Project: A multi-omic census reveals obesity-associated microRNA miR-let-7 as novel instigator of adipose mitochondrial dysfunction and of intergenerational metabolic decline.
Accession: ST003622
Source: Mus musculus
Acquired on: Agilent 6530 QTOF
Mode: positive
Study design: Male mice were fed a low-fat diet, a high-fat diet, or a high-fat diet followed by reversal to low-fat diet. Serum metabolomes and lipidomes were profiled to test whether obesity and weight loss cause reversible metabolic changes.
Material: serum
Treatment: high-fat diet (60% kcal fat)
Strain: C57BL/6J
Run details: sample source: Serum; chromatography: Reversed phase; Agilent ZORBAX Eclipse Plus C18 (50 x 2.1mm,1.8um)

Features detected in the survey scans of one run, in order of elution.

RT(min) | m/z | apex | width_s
2.91 | 227.997 | 1.8e3 | 3
2.91 | 61.039 | 1.2e3 | 8
2.91 | 96.961 | 9.5e2 | 11
2.91 | 140.964 | 8.7e2 | 9
2.91 | 116.071 | 8.4e2 | 12
2.92 | 115.039 | 1.8e3 | 3
2.92 | 146.075 | 1.1e3 | 9
2.92 | 142.963 | 9.4e2 | 4
2.92 | 123.057 | 7.7e2 | 6
2.92 | 124.086 | 1.3e3 | 11
2.92 | 195.993 | 1.2e3 | 7
2.92 | 87.045 | 9.5e2 | 4
2.92 | 290.165 | 7.0e2 | 6
2.93 | 159.967 | 9.4e2 | 6
2.93 | 100.156 | 6.6e2 | 6
2.93 | 201.073 | 1.5e3 | 3
2.93 | 101.075 | 1.1e3 | 5
2.93 | 245.149 | 8.0e2 | 6
2.93 | 68.994 | 7.7e2 | 12
2.94 | 186.074 | 1.0e3 | 6
2.94 | 207.987 | 8.8e2 | 4
2.94 | 130.082 | 6.7e2 | 6
2.95 | 110.010 | 1.7e3 | 53
2.95 | 184.985 | 1.2e3 | 12
2.95 | 99.044 | 1.3e3 | 3
2.95 | 127.039 | 6.7e2 | 6
2.96 | 156.046 | 1.4e3 | 10
2.96 | 182.083 | 7.4e2 | 5
2.97 | 147.077 | 6.9e2 | 2
2.98 | 194.119 | 1.1e3 | 4
2.98 | 109.077 | 1.0e3 | 16
2.98 | 959.972 | 1.0e3 | 3
2.98 | 181.989 | 9.3e2 | 7
2.98 | 119.088 | 7.0e2 | 6
2.98 | 82.024 | 6.7e2 | 5
2.98 | 89.008 | 6.6e2 | 7
2.99 | 236.938 | 7.1e2 | 6
2.99 | 193.930 | 6.6e2 | 5
2.99 | 217.152 | 1.3e3 | 2
3.00 | 136.052 | 1.9e3 | 14
3.00 | 108.962 | 7.3e2 | 24
3.00 | 142.960 | 1.3e3 | 8
3.00 | 195.994 | 1.2e3 | 6
3.01 | 147.074 | 8.2e2 | 6
3.02 | 279.133 | 1.4e3 | 7
3.02 | 130.967 | 9.7e2 | 20
3.02 | 197.996 | 7.7e2 | 6
3.02 | 212.000 | 7.6e2 | 4
3.02 | 348.162 | 6.9e2 | 3
3.03 | 136.050 | 2.1e3 | 14
3.03 | 194.116 | 1.1e3 | 6
3.03 | 203.051 | 9.9e2 | 6
3.03 | 91.507 | 9.3e2 | 2
3.03 | 207.984 | 8.5e2 | 4
3.03 | 186.980 | 7.8e2 | 2
3.03 | 307.066 | 3.1e3 | 4
3.03 | 133.049 | 8.8e2 | 3
3.03 | 152.027 | 8.7e2 | 12
3.03 | 90.008 | 7.6e2 | 8
3.04 | 161.020 | 6.7e2 | 4
3.04 | 116.976 | 1.5e3 | 75
3.05 | 167.013 | 1.8e3 | 35
3.05 | 130.967 | 1.3e3 | 11
3.05 | 146.079 | 8.5e2 | 4
3.06 | 179.991 | 3.3e3 | 75
3.06 | 253.025 | 1.1e3 | 5
3.06 | 180.991 | 1.0e3 | 20
3.06 | 203.053 | 8.4e2 | 10
3.06 | 143.960 | 8.2e2 | 6
3.08 | 263.077 | 1.1e3 | 9
3.08 | 257.966 | 8.0e2 | 7
3.08 | 59.061 | 7.0e2 | 42
3.08 | 113.962 | 6.6e2 | 7
3.09 | 97.969 | 3.3e3 | 81
3.09 | 90.508 | 1.3e3 | 6
3.09 | 151.036 | 1.1e3 | 19
3.09 | 207.984 | 9.6e2 | 13
3.09 | 194.120 | 9.9e2 | 4
3.10 | 195.995 | 1.1e3 | 6
3.11 | 173.080 | 1.1e3 | 9
3.11 | 257.969 | 7.9e2 | 4
3.11 | 128.070 | 7.5e2 | 18
3.11 | 113.965 | 6.8e2 | 5
3.11 | 61.008 | 2.4e3 | 43
3.12 | 193.930 | 6.7e2 | 4
3.13 | 122.964 | 1.7e3 | 54
3.13 | 245.149 | 8.7e2 | 11
3.13 | 154.968 | 1.5e3 | 31
3.13 | 323.073 | 6.9e2 | 5
3.14 | 139.965 | 1.4e3 | 44
3.14 | 959.969 | 1.0e3 | 7
3.14 | 694.140 | 7.3e2 | 18
3.15 | 60.049 | 8.2e2 | 3
3.15 | 91.505 | 7.9e2 | 4
3.16 | 132.002 | 6.6e2 | 6
3.17 | 184.986 | 1.1e3 | 5
3.17 | 180.988 | 1.0e3 | 5
3.17 | 156.969 | 6.9e2 | 5
3.17 | 441.299 | 6.8e2 | 8
3.18 | 154.971 | 1.2e3 | 3
3.18 | 959.963 | 1.1e3 | 23
3.18 | 181.990 | 7.8e2 | 4
3.19 | 234.028 | 1.1e3 | 4
3.19 | 100.156 | 6.7e2 | 7
3.19 | 183.987 | 9.9e2 | 12
3.19 | 68.993 | 6.9e2 | 4
3.20 | 81.521 | 3.2e3 | 55
3.20 | 195.992 | 1.4e3 | 6
3.20 | 149.986 | 9.3e2 | 7
3.20 | 176.128 | 1.3e3 | 4
3.20 | 96.962 | 9.1e2 | 22
3.21 | 186.076 | 9.8e2 | 12
3.21 | 181.988 | 9.0e2 | 7
3.21 | 123.058 | 7.8e2 | 3
3.22 | 152.021 | 9.7e2 | 3
3.22 | 145.046 | 1.9e3 | 5
3.23 | 159.001 | 1.8e3 | 2
3.23 | 130.967 | 9.7e2 | 17
3.24 | 151.034 | 1.2e3 | 4
3.24 | 127.037 | 7.2e2 | 8
3.25 | 184.987 | 1.0e3 | 4
3.25 | 223.990 | 1.5e3 | 17
3.25 | 86.096 | 6.6e2 | 6
3.26 | 103.039 | 1.2e3 | 19
3.26 | 173.080 | 1.0e3 | 5
3.26 | 109.076 | 9.9e2 | 12
3.26 | 152.026 | 8.7e2 | 7
3.26 | 257.969 | 8.0e2 | 6
3.26 | 195.994 | 1.2e3 | 16
3.27 | 207.988 | 1.1e3 | 10
3.27 | 257.967 | 7.0e2 | 4
3.27 | 193.927 | 7.0e2 | 11
3.29 | 655.171 | 2.4e3 | 3
3.29 | 194.118 | 1.4e3 | 13
3.29 | 69.034 | 8.3e2 | 3
3.29 | 147.077 | 7.3e2 | 6
3.29 | 285.082 | 7.0e2 | 3
3.29 | 159.002 | 1.6e3 | 5
3.29 | 328.091 | 7.4e2 | 3
3.30 | 170.081 | 2.4e3 | 3
3.30 | 186.078 | 7.9e2 | 5
3.30 | 151.036 | 1.1e3 | 15
3.30 | 90.008 | 8.3e2 | 7
3.30 | 142.056 | 8.0e2 | 7
3.31 | 144.064 | 3.2e3 | 4
3.31 | 124.085 | 1.4e3 | 5
3.31 | 132.004 | 6.8e2 | 11
3.31 | 145.048 | 2.0e3 | 16
3.31 | 197.996 | 8.6e2 | 5
3.31 | 142.050 | 7.9e2 | 3
3.32 | 180.990 | 1.4e3 | 16
3.32 | 68.994 | 9.8e2 | 11
3.32 | 152.024 | 8.3e2 | 2
3.32 | 181.991 | 7.8e2 | 2
3.32 | 263.077 | 1.5e3 | 20
3.33 | 156.043 | 1.8e3 | 36
3.33 | 149.987 | 8.4e2 | 8
3.34 | 128.068 | 7.3e2 | 6
3.34 | 236.939 | 7.5e2 | 2
3.35 | 146.073 | 1.2e3 | 26
3.35 | 298.115 | 9.9e2 | 2
3.35 | 245.150 | 1.3e3 | 5
3.36 | 320.096 | 3.8e3 | 3
3.36 | 433.155 | 6.8e2 | 4
3.36 | 336.070 | 2.1e3 | 3
3.36 | 192.066 | 1.6e3 | 3
3.36 | 140.962 | 9.8e2 | 15
3.36 | 257.969 | 7.4e2 | 2
3.37 | 223.992 | 1.2e3 | 10
3.37 | 184.986 | 9.4e2 | 2
3.38 | 371.192 | 1.4e3 | 3
3.38 | 152.024 | 9.6e2 | 6
3.38 | 143.995 | 7.3e2 | 6
3.38 | 224.128 | 1.4e3 | 17
3.38 | 60.046 | 1.2e3 | 6
3.38 | 42.035 | 7.5e2 | 8
3.39 | 156.099 | 1.0e3 | 3
3.40 | 146.076 | 1.4e3 | 2
3.40 | 90.010 | 9.0e2 | 6
3.40 | 186.079 | 7.5e2 | 3
3.40 | 156.969 | 7.3e2 | 2
3.40 | 84.960 | 1.2e3 | 68
3.40 | 102.049 | 7.7e2 | 3
3.41 | 419.315 | 8.6e2 | 21
3.41 | 181.986 | 7.6e2 | 5
3.41 | 108.961 | 6.7e2 | 11
3.41 | 142.052 | 7.0e2 | 2
3.41 | 234.104 | 6.6e2 | 3
3.42 | 146.077 | 1.2e3 | 3
3.42 | 197.999 | 8.3e2 | 8
3.42 | 200.995 | 8.0e2 | 5
3.42 | 124.084 | 1.0e3 | 4
3.42 | 207.986 | 9.4e2 | 6
3.42 | 86.097 | 8.2e2 | 7
3.43 | 102.127 | 1.1e3 | 15
3.43 | 173.078 | 1.3e3 | 5
3.44 | 186.075 | 9.0e2 | 12
3.44 | 257.968 | 6.6e2 | 3
3.45 | 130.965 | 6.7e2 | 3
3.45 | 139.051 | 6.7e2 | 6
3.45 | 130.008 | 3.3e3 | 89
3.45 | 194.117 | 2.9e3 | 7
3.45 | 136.051 | 2.4e3 | 6
3.45 | 100.156 | 1.0e3 | 14
3.46 | 159.969 | 1.1e3 | 20
3.46 | 130.049 | 1.1e3 | 2
3.46 | 144.033 | 8.4e2 | 3
3.46 | 113.963 | 7.7e2 | 20
3.46 | 217.105 | 6.7e2 | 7
3.46 | 223.988 | 1.2e3 | 5
3.46 | 224.129 | 1.2e3 | 3
3.46 | 139.966 | 9.3e2 | 4
3.46 | 195.122 | 8.8e2 | 3
3.46 | 140.961 | 8.6e2 | 5
3.46 | 294.600 | 7.9e2 | 3
3.47 | 392.168 | 1.3e3 | 2
3.47 | 159.966 | 9.8e2 | 5
3.47 | 127.041 | 6.7e2 | 4
3.48 | 527.203 | 8.2e2 | 3
3.48 | 250.038 | 1.3e3 | 3
3.48 | 378.135 | 1.0e3 | 3
3.49 | 385.084 | 2.6e3 | 3
3.49 | 550.165 | 2.5e3 | 3
3.49 | 210.050 | 2.2e3 | 4
3.49 | 572.142 | 1.8e3 | 3
3.49 | 167.009 | 1.3e3 | 6
3.49 | 79.054 | 1.2e3 | 3
3.49 | 520.201 | 1.1e3 | 3
3.49 | 119.074 | 1.0e3 | 2
3.49 | 795.432 | 9.8e2 | 2
3.49 | 685.281 | 9.1e2 | 2
3.49 | 204.040 | 8.8e2 | 3
3.49 | 184.988 | 7.4e2 | 2
3.49 | 542.181 | 6.8e2 | 1
3.50 | 188.068 | 4.0e3 | 3
3.50 | 266.013 | 3.6e3 | 4
3.50 | 534.188 | 1.7e3 | 2
3.50 | 105.067 | 1.6e3 | 3
3.50 | 148.077 | 1.5e3 | 1
3.50 | 594.126 | 9.8e2 | 3
3.50 | 407.068 | 9.6e2 | 2
3.50 | 266.010 | 3.1e3 | 4
3.50 | 369.114 | 1.5e3 | 3
3.50 | 320.093 | 8.1e2 | 2
3.50 | 168.195 | 7.7e2 | 3
3.50 | 398.221 | 6.7e2 | 2
3.50 | 298.114 | 6.7e2 | 2
3.51 | 598.139 | 1.2e3 | 5
3.52 | 184.986 | 9.4e2 | 12
3.53 | 183.985 | 8.3e2 | 3
3.54 | 224.126 | 1.2e3 | 4
3.54 | 110.013 | 1.0e3 | 5
3.54 | 96.961 | 8.9e2 | 4
3.54 | 217.104 | 7.0e2 | 3
3.55 | 106.086 | 3.0e3 | 3
3.55 | 305.085 | 1.8e3 | 3
3.55 | 156.046 | 1.1e3 | 3
3.55 | 137.048 | 1.1e3 | 2
3.55 | 172.959 | 1.0e3 | 5
3.55 | 177.103 | 6.7e2 | 7
3.56 | 136.052 | 2.2e3 | 4
3.56 | 88.510 | 7.5e2 | 9
3.56 | 123.059 | 7.5e2 | 2
3.56 | 311.072 | 1.8e3 | 3
3.56 | 223.988 | 1.3e3 | 3
3.57 | 487.735 | 1.6e3 | 3
3.57 | 142.963 | 1.0e3 | 11
3.57 | 379.054 | 4.1e3 | 2
3.57 | 425.686 | 2.1e3 | 2
3.57 | 71.050 | 1.4e3 | 2
3.57 | 284.131 | 1.2e3 | 2
3.57 | 866.335 | 1.1e3 | 2
3.57 | 856.375 | 1.1e3 | 1
3.57 | 217.107 | 7.6e2 | 2
3.57 | 170.984 | 7.5e2 | 2
3.57 | 850.368 | 7.2e2 | 2
3.57 | 258.141 | 6.6e2 | 2
3.58 | 433.670 | 4.0e3 | 2
3.58 | 373.035 | 3.2e3 | 2
3.58 | 436.087 | 2.3e3 | 2
3.58 | 343.083 | 2.1e3 | 2
3.58 | 117.055 | 1.9e3 | 3
3.58 | 418.695 | 1.8e3 | 2
3.58 | 418.199 | 1.3e3 | 2
3.58 | 488.243 | 9.8e2 | 2
3.58 | 555.274 | 9.3e2 | 2
3.58 | 327.054 | 7.6e2 | 2
3.58 | 393.134 | 7.3e2 | 4
3.58 | 265.079 | 3.7e3 | 3
3.58 | 243.098 | 3.4e3 | 2
3.58 | 99.045 | 1.5e3 | 2
3.58 | 499.055 | 6.8e2 | 2
3.59 | 432.136 | 1.6e3 | 1
3.59 | 267.100 | 1.2e3 | 2
3.59 | 257.100 | 9.4e2 | 2
3.59 | 441.297 | 7.6e2 | 6
3.59 | 61.039 | 7.4e2 | 3
3.59 | 350.123 | 7.0e2 | 4
3.59 | 401.055 | 6.7e2 | 1
3.59 | 329.143 | 1.5e3 | 7
3.59 | 237.087 | 1.4e3 | 2
3.59 | 643.143 | 7.3e2 | 2
3.59 | 140.959 | 6.6e2 | 4
3.60 | 159.001 | 1.2e3 | 3
3.60 | 123.062 | 7.2e2 | 1
3.61 | 136.049 | 2.6e3 | 5
3.61 | 151.093 | 1.2e3 | 3
3.61 | 350.119 | 9.9e2 | 3
3.61 | 318.152 | 4.1e3 | 2
3.61 | 355.078 | 1.8e3 | 2
3.61 | 263.080 | 1.3e3 | 6
3.61 | 419.314 | 1.1e3 | 9
3.62 | 116.071 | 2.6e3 | 4
3.62 | 276.007 | 1.2e3 | 2
3.62 | 124.087 | 7.1e2 | 6
3.62 | 176.092 | 1.6e3 | 3
3.62 | 345.988 | 1.2e3 | 2
3.62 | 214.049 | 9.2e2 | 3
3.62 | 96.962 | 7.3e2 | 19
3.62 | 172.097 | 6.9e2 | 2
3.63 | 186.076 | 8.3e2 | 7
3.63 | 102.128 | 1.0e3 | 15
3.63 | 91.504 | 7.8e2 | 2
3.64 | 276.180 | 1.9e3 | 3
3.64 | 263.077 | 1.4e3 | 12
3.64 | 218.138 | 9.4e2 | 3
3.64 | 152.024 | 7.5e2 | 2
3.65 | 173.078 | 2.1e3 | 7
3.65 | 268.117 | 1.1e3 | 2
3.65 | 179.124 | 9.0e2 | 5
3.66 | 221.091 | 1.6e3 | 5
3.66 | 156.042 | 1.3e3 | 4
3.66 | 387.710 | 3.6e3 | 2
3.66 | 226.127 | 1.5e3 | 3
3.66 | 180.990 | 8.3e2 | 11
3.67 | 191.092 | 3.1e3 | 1
3.67 | 219.133 | 2.9e3 | 2
3.67 | 334.183 | 1.1e3 | 1
3.67 | 172.958 | 1.1e3 | 22
3.67 | 103.043 | 9.9e2 | 7
3.67 | 296.168 | 1.4e3 | 2
3.67 | 365.197 | 1.1e3 | 3
3.67 | 90.008 | 9.9e2 | 12
3.67 | 183.984 | 8.7e2 | 4
3.67 | 199.988 | 6.7e2 | 2
3.68 | 407.104 | 1.9e3 | 2
3.68 | 159.970 | 8.0e2 | 8
3.68 | 145.047 | 1.9e3 | 23
3.68 | 275.078 | 1.2e3 | 1
3.68 | 333.110 | 8.9e2 | 2
3.68 | 151.096 | 7.7e2 | 5
3.69 | 393.141 | 8.1e2 | 2
3.69 | 257.102 | 7.1e2 | 2
3.70 | 272.111 | 3.7e3 | 3
3.70 | 346.182 | 9.2e2 | 2
3.70 | 180.988 | 6.7e2 | 3
3.70 | 221.094 | 2.2e3 | 6
3.70 | 246.145 | 1.2e3 | 3
3.70 | 382.080 | 8.8e2 | 2
3.71 | 392.189 | 1.3e3 | 2
3.71 | 208.133 | 1.2e3 | 4
3.71 | 160.097 | 9.1e2 | 3
3.71 | 109.076 | 8.4e2 | 15
3.71 | 207.087 | 7.2e2 | 2
3.72 | 116.071 | 1.6e3 | 2
3.72 | 156.042 | 1.1e3 | 3
3.72 | 82.024 | 6.7e2 | 7
3.72 | 460.192 | 2.5e3 | 2
3.72 | 154.968 | 1.4e3 | 16
3.72 | 91.505 | 7.3e2 | 10
3.72 | 138.965 | 6.8e2 | 7
3.73 | 136.052 | 2.2e3 | 8
3.73 | 184.988 | 8.2e2 | 2
3.73 | 318.164 | 1.1e3 | 2
3.73 | 151.038 | 8.8e2 | 6
3.73 | 186.077 | 7.3e2 | 10
3.73 | 146.076 | 6.9e2 | 2
3.74 | 334.182 | 9.9e2 | 2
3.74 | 167.086 | 8.0e2 | 2
3.74 | 127.042 | 7.1e2 | 4
3.74 | 110.012 | 1.4e3 | 9
3.74 | 359.192 | 1.3e3 | 3
3.74 | 223.989 | 1.3e3 | 16
3.74 | 195.994 | 1.3e3 | 22
3.75 | 280.138 | 4.1e3 | 2
3.75 | 959.961 | 7.6e2 | 20
3.75 | 113.963 | 7.8e2 | 11
3.76 | 216.088 | 2.9e3 | 2
3.76 | 191.083 | 1.7e3 | 2
3.76 | 294.177 | 9.4e2 | 3
3.77 | 133.087 | 3.5e3 | 2
3.77 | 89.060 | 3.4e3 | 2
3.77 | 279.076 | 2.4e3 | 2
3.77 | 117.040 | 1.5e3 | 1
3.77 | 240.181 | 1.4e3 | 2
3.77 | 151.096 | 1.0e3 | 3
3.77 | 177.114 | 1.7e3 | 2
3.77 | 235.078 | 1.4e3 | 1
3.77 | 45.035 | 7.8e2 | 2
3.78 | 203.140 | 1.9e3 | 2
